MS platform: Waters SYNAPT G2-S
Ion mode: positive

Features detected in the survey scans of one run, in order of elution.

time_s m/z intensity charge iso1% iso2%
91 120.0191 1.3e3 - - -
91 192.9787 1.3e3 - - -
91 176.0370 1.3e3 - - -
91 122.0234 1.1e3 - - -
91 179.9167 9.5e2 - - -
91 197.9611 8.7e2 - - -
91 231.9909 7.0e2 - - -
91 193.9736 6.0e2 - - -
91 144.9915 2.8e2 - - -
95 235.0128 1.0e3 - - -
95 221.9821 8.3e2 - - -
95 135.0303 6.7e2 - - -
95 173.9627 5.5e2 - - -
95 329.0237 4.7e2 - - -
95 101.9645 4.6e2 - - -
95 210.9285 3.9e2 - - -
95 200.1283 3.0e2 - - -
99 150.9140 8.0e2 - - -
99 246.1328 5.8e2 - - -
99 213.9239 5.5e2 - - -
99 414.2653 5.4e2 - - -
99 243.8975 4.4e2 - - -
99 177.9012 4.2e2 - - -
99 152.9218 4.2e2 - - -
99 273.8903 3.6e2 - - -
99 216.9343 3.4e2 - - -
103 149.9067 9.1e2 - - -
103 143.0014 8.0e2 - - -
103 218.8655 5.5e2 - - -
103 127.9790 3.8e2 - - -
103 193.1312 3.7e2 - - -
103 263.9035 3.6e2 - - -
103 149.9265 2.7e2 - - -
108 227.8824 1.2e3 - - -
108 222.9594 9.0e2 - - -
108 307.8597 5.9e2 - - -
108 246.8935 4.9e2 - - -
108 247.8904 4.8e2 - - -
108 185.9271 4.2e2 - - -
108 201.8863 4.1e2 - - -
108 192.9367 3.2e2 - - -
108 228.8899 2.6e2 - - -
111 310.1752 7.7e2 - - -
111 255.8781 6.9e2 - - -
111 279.8630 5.8e2 - - -
111 242.8895 4.8e2 - - -
111 156.9633 4.5e2 - - -
111 168.9170 4.2e2 - - -
111 178.1226 3.4e2 - - -
119 149.0713 1.5e3 - - -
119 184.0289 1.0e3 - - -
123 326.2061 1.5e3 - - -
123 211.1435 8.3e2 - - -
123 133.0623 8.2e2 - - -
123 187.1085 6.4e2 - - -
123 177.1262 3.1e2 - - -
128 201.0733 1.2e3 - - -
128 216.1226 7.1e2 - - -
131 239.1485 1.5e3 - - -
131 250.1533 1.4e3 - - -
131 114.0913 1.2e3 - - -
131 223.4879 1.1e3 - - -
131 423.2209 7.4e2 - - -
131 139.0515 7.3e2 - - -
131 225.1091 7.3e2 - - -
131 183.0993 4.5e2 - - -
131 177.1282 3.7e2 - - -
131 124.0586 3.4e2 - - -
131 310.9372 2.7e2 - - -
136 221.1378 1.7e3 - - -
136 259.1141 1.3e3 - - -
136 302.1945 1.3e3 - - -
136 136.0755 1.1e3 - - -
136 360.1916 8.1e2 - - -
136 123.1169 7.9e2 - - -
136 309.1884 5.7e2 - - -
139 461.2499 1.8e3 - - -
139 289.1257 1.4e3 - - -
139 229.1053 7.1e2 - - -
139 192.9302 5.5e2 - - -
139 247.8931 5.2e2 - - -
139 187.1275 4.0e2 - - -
139 172.0982 3.6e2 - - -
144 285.1225 8.6e2 - - -
144 105.9630 3.1e2 - - -
148 171.0991 1.7e3 - - -
148 234.1487 1.1e3 - - -
148 191.9315 6.1e2 - - -
148 113.9857 5.9e2 - - -
148 479.2448 4.6e2 - - -
148 643.2802 4.3e2 - - -
148 130.0083 2.9e2 - - -
148 125.9651 2.6e2 - - -
151 541.2795 1.6e3 - - -
151 114.9645 5.8e2 - - -
151 234.8630 3.3e2 - - -
151 162.1123 2.9e2 - - -
156 251.1238 8.7e2 - - -
156 138.9639 6.7e2 - - -
156 546.2780 5.2e2 - - -
156 174.1278 4.9e2 - - -
156 109.9689 4.5e2 - - -
156 399.2027 3.9e2 - - -
160 333.1857 1.6e3 - - -
160 267.1314 1.4e3 - - -
160 241.8839 8.0e2 - - -
160 125.9724 3.4e2 - - -
160 119.0889 3.4e2 - - -
164 585.3065 1.2e3 - - -
164 166.9585 5.4e2 - - -
164 214.9173 5.1e2 - - -
164 210.9361 4.1e2 - - -
168 269.9078 1.1e3 - - -
168 653.6564 1.1e3 - - -
168 414.2684 9.8e2 - - -
173 326.1605 7.6e2 - - -
173 629.3323 7.1e2 - - -
173 213.8882 6.1e2 - - -
173 197.9077 5.4e2 - - -
173 187.1255 4.4e2 - - -
173 243.8816 4.1e2 - - -
173 152.9217 3.1e2 - - -
173 174.9379 2.3e2 - - -
176 212.0598 1.3e3 - - -
176 125.9861 1.1e3 - - -
176 570.2805 5.3e2 - - -
176 288.8606 3.9e2 - - -
176 168.9255 3.8e2 - - -
176 207.9833 3.3e2 - - -
176 280.0956 3.0e2 - - -
180 247.8896 5.5e2 - - -
180 142.9855 4.7e2 - - -
180 331.8829 4.6e2 - - -
180 138.9718 2.9e2 - - -
184 427.2618 1.6e3 3 50 -
184 348.1742 1.0e3 - - -
184 320.6978 1.0e3 - - -
184 320.9529 8.1e2 - - -
184 202.1073 7.3e2 - - -
184 103.9557 6.9e2 - - -
184 173.9296 4.7e2 - - -
184 287.9176 4.4e2 - - -
184 140.9611 4.0e2 - - -
184 292.8580 3.7e2 - - -
184 215.0883 2.3e2 - - -
188 108.9613 5.3e2 - - -
188 127.9790 3.6e2 - - -
188 130.0652 3.4e2 - - -
188 149.0237 2.6e2 - - -
188 126.9600 2.5e2 - - -
193 393.2082 1.4e3 - - -
193 258.8854 4.5e2 - - -
193 251.9053 4.4e2 - - -
193 318.8509 3.8e2 - - -
196 120.0804 1.5e3 - - -
196 221.0735 1.0e3 - - -
196 111.9683 7.7e2 - - -
196 101.9399 6.3e2 - - -
196 192.9264 5.0e2 - - -
196 297.8374 2.7e2 - - -
201 370.1858 1.2e3 - - -
201 116.9740 6.9e2 - - -
201 247.8951 5.5e2 - - -
201 216.9333 3.5e2 - - -
204 218.0749 9.9e2 - - -
204 271.1508 9.8e2 - - -
204 295.1480 5.4e2 - - -
204 376.2196 4.9e2 - - -
204 234.9411 4.6e2 - - -
204 296.9045 4.4e2 - - -
204 218.8668 2.6e2 - - -
204 128.9855 2.3e2 - - -
208 281.1381 9.2e2 - - -
208 263.1277 8.9e2 - - -
208 437.2405 6.4e2 - - -
208 133.9118 5.6e2 - - -
208 301.0727 4.2e2 - - -
213 102.0130 1.0e3 - - -
213 114.9628 4.1e2 - - -
213 207.0995 3.3e2 - - -
213 392.2032 3.2e2 - - -
213 115.9793 2.8e2 - - -
216 195.0982 1.8e3 - - -
216 347.1661 1.4e3 - - -
216 177.0480 1.2e3 - - -
216 133.0759 7.4e2 - - -
216 241.8810 4.7e2 - - -
216 282.2230 3.8e2 - - -
216 119.9570 3.2e2 - - -
216 235.1696 2.4e2 - - -
221 184.8854 1.5e3 - - -
221 159.9567 6.2e2 - - -
221 106.0653 5.6e2 - - -
221 169.9325 3.7e2 - - -
221 121.9575 3.4e2 - - -
221 287.1438 3.3e2 - - -
221 118.0654 2.9e2 - - -
221 201.0734 2.8e2 - - -
224 243.1197 9.2e2 - - -
224 163.0322 8.2e2 - - -
